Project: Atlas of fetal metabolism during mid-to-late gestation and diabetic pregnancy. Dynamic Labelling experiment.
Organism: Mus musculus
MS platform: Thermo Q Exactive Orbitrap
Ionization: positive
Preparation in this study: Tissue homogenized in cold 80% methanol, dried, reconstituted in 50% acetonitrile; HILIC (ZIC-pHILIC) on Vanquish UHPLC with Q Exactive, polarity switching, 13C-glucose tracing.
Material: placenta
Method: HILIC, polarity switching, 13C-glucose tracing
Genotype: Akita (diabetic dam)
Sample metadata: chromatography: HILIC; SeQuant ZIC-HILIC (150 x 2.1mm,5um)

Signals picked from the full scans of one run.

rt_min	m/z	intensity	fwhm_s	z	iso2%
21.88	78.0134	1.1e4	255	-	-
21.88	450.0086	5.2e3	285	-	-
21.88	173.0164	4.7e3	298	-	-
21.88	173.0916	3.0e3	59	-	-
21.88	240.1218	2.8e3	23	-	-
21.93	195.0872	2.4e4	376	-	-
21.93	162.0448	1.1e4	243	-	-
21.93	126.0544	5.9e3	30	-	-
21.93	612.8155	5.3e3	368	-	-
21.93	186.0449	5.0e3	318	-	-
21.93	198.9957	4.3e3	134	-	-
21.93	87.0443	4.0e3	69	-	-
21.93	85.0651	3.4e3	66	-	-
21.93	229.1428	2.7e3	43	-	-
21.99	360.9010	4.8e3	292	-	-
21.99	224.1268	3.1e3	43	-	-
22.04	143.0698	4.6e3	427	-	-
22.04	111.0917	3.3e3	52	-	-
22.04	115.0865	3.1e3	30	-	-
22.04	388.2524	3.0e3	65	-	-
22.10	163.0289	3.7e4	321	-	-
22.10	112.0757	7.7e3	82	-	-
22.10	115.0501	6.7e3	164	-	-
22.10	225.1225	4.6e3	255	-	-
22.10	153.0654	4.1e3	66	-	-
22.10	169.0966	3.7e3	108	-	-
22.10	199.1323	3.4e3	23	-	-
22.10	223.0954	2.9e3	33	-	-
22.15	102.0131	7.8e4	39	-	-
22.15	212.0837	5.3e4	478	-	-
22.15	273.9589	2.4e4	371	-	-
22.15	122.0026	9.6e3	220	-	-
22.15	141.0654	7.5e3	553	-	-
22.15	242.1571	6.0e3	351	-	-
22.15	155.0810	4.5e3	447	-	-
22.15	126.0535	4.4e3	49	-	-
22.15	340.9143	3.4e3	56	-	-
22.15	188.1279	2.5e3	26	-	-
22.21	175.0000	4.7e3	321	-	-
22.21	213.1107	3.6e3	46	-	-
22.21	140.0130	3.6e3	53	-	-
22.26	139.0290	1.6e4	233	-	-
22.26	178.9683	7.1e3	190	-	-
22.26	222.9454	3.2e3	20	-	-
22.26	145.0967	3.2e3	29	-	-
22.26	213.1112	2.8e3	26	-	-
22.26	213.1475	2.6e3	30	-	-
22.26	137.0593	2.6e3	39	-	-
22.31	145.0184	5.6e4	33	-	-
22.31	416.8702	8.4e3	315	-	-
22.31	165.0082	8.1e3	203	-	-
22.31	278.9142	5.3e3	328	-	-
22.31	585.9881	4.7e3	305	-	-
22.31	95.0398	4.5e3	151	-	-
22.31	542.8132	3.3e3	30	-	-
22.37	296.9248	5.5e4	421	-	-
22.37	80.0249	4.5e3	586	-	-
22.37	146.1171	3.9e3	180	-	-
22.37	212.0614	3.9e3	46	-	-
22.37	187.0960	3.6e3	39	-	-
22.37	440.8732	3.1e3	33	-	-
22.37	287.2207	2.7e3	20	-	-
22.37	157.0603	2.7e3	56	-	-
22.37	159.1012	2.6e3	20	-	-
22.42	212.1028	4.0e4	265	-	-
22.42	121.0187	4.0e4	229	-	-
22.42	141.0906	1.1e4	597	-	-
22.42	422.8629	1.0e4	144	-	-
22.42	338.8937	8.6e3	125	-	-
22.42	297.9245	7.0e3	388	-	-
22.42	278.9269	6.8e3	262	-	-
22.42	460.8209	6.4e3	85	-	-
22.42	298.9219	3.8e3	69	-	-
22.42	199.0956	3.8e3	39	-	-
22.42	280.1202	3.3e3	69	-	-
22.42	216.0943	3.2e3	29	-	-
22.42	132.1016	2.9e3	75	-	-
22.42	240.9175	2.8e3	36	-	-
22.48	196.9664	2.9e4	351	-	-
22.48	378.8735	1.6e4	144	-	-
22.48	360.8627	1.1e4	118	-	-
22.48	200.9498	8.3e3	85	-	-
22.48	266.9136	5.7e3	36	-	-
22.48	244.9443	4.2e3	408	-	-
22.48	382.8441	4.2e3	46	-	-
22.48	544.8033	3.3e3	26	-	-
22.48	97.0077	3.3e3	29	-	-
22.48	209.1280	3.0e3	20	-	-
22.53	218.9480	4.3e4	95	-	-
22.53	300.8962	1.5e4	43	-	-
22.53	400.8551	1.1e4	36	-	-
22.53	240.9424	5.5e3	30	-	-
22.53	344.8861	4.6e3	39	-	-
22.53	300.9088	4.3e3	39	-	-
22.53	200.9379	3.9e3	39	-	-
22.53	438.8526	2.5e3	16	-	-
22.59	362.8961	1.5e4	56	-	-
22.59	240.9296	1.2e4	33	-	-
22.59	444.8450	8.1e3	43	-	-
22.59	366.8678	7.9e3	39	-	-
